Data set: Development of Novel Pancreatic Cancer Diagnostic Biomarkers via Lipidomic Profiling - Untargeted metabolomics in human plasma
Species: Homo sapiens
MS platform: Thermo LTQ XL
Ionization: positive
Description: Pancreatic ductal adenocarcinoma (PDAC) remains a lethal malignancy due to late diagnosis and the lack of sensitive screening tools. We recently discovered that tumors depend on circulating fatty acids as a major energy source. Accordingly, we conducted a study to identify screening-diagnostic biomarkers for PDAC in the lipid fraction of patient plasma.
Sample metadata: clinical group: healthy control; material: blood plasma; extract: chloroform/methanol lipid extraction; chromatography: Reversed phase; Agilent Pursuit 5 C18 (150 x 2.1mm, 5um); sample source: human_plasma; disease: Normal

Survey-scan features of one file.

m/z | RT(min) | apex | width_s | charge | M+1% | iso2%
534.528 | 13.49 | 3.8e5 | 7 | - | - | -
533.524 | 13.51 | 1.1e6 | 15 | - | - | -
157.078 | 13.70 | 7.4e5 | 40 | - | - | -
302.143 | 13.77 | 1.9e6 | 367 | - | - | -
157.082 | 13.77 | 8.1e5 | 9 | - | - | -
90.976 | 14.00 | 3.6e5 | 37 | - | - | -
100.998 | 14.11 | 2.9e5 | 4 | - | - | -
157.067 | 14.26 | 3.3e5 | 3 | - | - | -
157.082 | 14.27 | 6.7e5 | 3 | - | - | -
413.265 | 14.47 | 5.1e5 | 158 | - | - | -
157.082 | 14.53 | 7.1e5 | 8 | - | - | -
301.140 | 14.66 | 1.1e7 | 372 | - | - | -
90.976 | 14.66 | 4.0e5 | 55 | - | - | -
157.078 | 14.67 | 7.2e5 | 28 | - | - | -
309.202 | 14.69 | 9.5e5 | 373 | - | - | -
157.067 | 15.02 | 3.1e5 | 4 | - | - | -
157.078 | 15.07 | 6.3e5 | 12 | - | - | -
157.081 | 15.28 | 6.3e5 | 23 | - | - | -
157.061 | 15.45 | 3.4e5 | 8 | - | - | -
122.125 | 15.60 | 3.2e5 | 43 | - | - | -
369.350 | 15.60 | 3.0e5 | 13 | - | - | -
90.976 | 15.64 | 2.6e5 | 6 | - | - | -
157.078 | 15.86 | 6.8e5 | 6 | - | - | -
100.998 | 15.86 | 3.1e5 | 53 | - | - | -
157.067 | 16.01 | 3.5e5 | 31 | - | - | -
157.083 | 16.06 | 7.4e5 | 31 | - | - | -
90.976 | 16.09 | 3.7e5 | 37 | - | - | -
157.079 | 16.09 | 7.2e5 | 4 | - | - | -
413.265 | 16.10 | 4.9e5 | 94 | - | - | -
157.083 | 16.12 | 7.5e5 | 10 | - | - | -
157.067 | 16.14 | 3.4e5 | 10 | - | - | -
100.998 | 16.24 | 3.2e5 | 44 | - | - | -
157.078 | 16.25 | 7.0e5 | 7 | - | - | -
157.083 | 16.42 | 7.5e5 | 11 | - | - | -
157.067 | 16.55 | 3.6e5 | 4 | - | - | -
157.082 | 16.56 | 7.4e5 | 5 | - | - | -
157.082 | 17.00 | 7.4e5 | 28 | - | - | -
157.067 | 17.08 | 3.8e5 | 14 | - | - | -
281.171 | 17.23 | 2.1e6 | 498 | - | - | -
143.045 | 17.23 | 1.2e6 | 432 | - | - | -
185.092 | 17.24 | 1.7e6 | 425 | - | - | -
157.078 | 17.24 | 8.2e5 | 17 | - | - | -
115.014 | 17.24 | 5.2e5 | 297 | - | - | -
195.035 | 17.27 | 7.0e5 | 15 | - | - | -
466.532 | 17.39 | 9.7e5 | 9 | - | - | -
83.046 | 17.51 | 4.7e6 | 12 | - | - | -
90.976 | 17.51 | 2.5e6 | 9 | - | - | -
226.950 | 17.52 | 2.8e6 | 8 | - | - | -
294.938 | 17.52 | 5.6e5 | 3 | - | - | -
158.963 | 17.53 | 2.6e6 | 9 | - | - | -
157.083 | 17.53 | 8.1e5 | 17 | - | - | -
118.122 | 17.53 | 5.9e5 | 4 | - | - | -
274.974 | 17.67 | 1.5e6 | 8 | - | - | -
205.074 | 17.67 | 2.8e7 | 11 | 1 | 8 | -
129.039 | 17.67 | 7.6e6 | 9 | - | - | -
189.096 | 17.68 | 3.2e7 | 9 | 1 | 10 | 15
145.017 | 17.68 | 2.1e7 | 11 | - | - | -
191.022 | 17.68 | 4.2e6 | 8 | - | - | -
177.043 | 17.68 | 2.4e6 | 10 | - | - | -
147.050 | 17.68 | 1.3e6 | 4 | - | - | -
161.065 | 17.69 | 5.9e6 | 9 | - | - | -
258.997 | 17.69 | 2.4e6 | 7 | - | - | -
121.122 | 17.84 | 4.1e7 | 23 | - | - | -
121.122 | 17.95 | 4.6e7 | 5 | - | - | -
121.122 | 18.06 | 4.6e7 | 7 | - | - | -
149.023 | 18.18 | 4.6e5 | 3 | - | - | -
121.122 | 18.28 | 4.5e7 | 9 | - | - | -
191.022 | 18.39 | 4.4e5 | 8 | - | - | -
121.122 | 18.44 | 4.7e7 | 4 | - | - | -
121.122 | 18.50 | 4.6e7 | 9 | - | - | -
191.022 | 18.66 | 4.9e5 | 10 | - | - | -
316.308 | 18.70 | 5.4e5 | 18 | - | - | -
121.122 | 18.88 | 5.1e7 | 10 | - | - | -
62.068 | 19.16 | 7.0e5 | 81 | - | - | -
121.122 | 19.50 | 5.0e7 | 8 | - | - | -
121.122 | 19.73 | 5.7e7 | 11 | - | - | -
62.068 | 19.73 | 7.5e5 | 5 | - | - | -
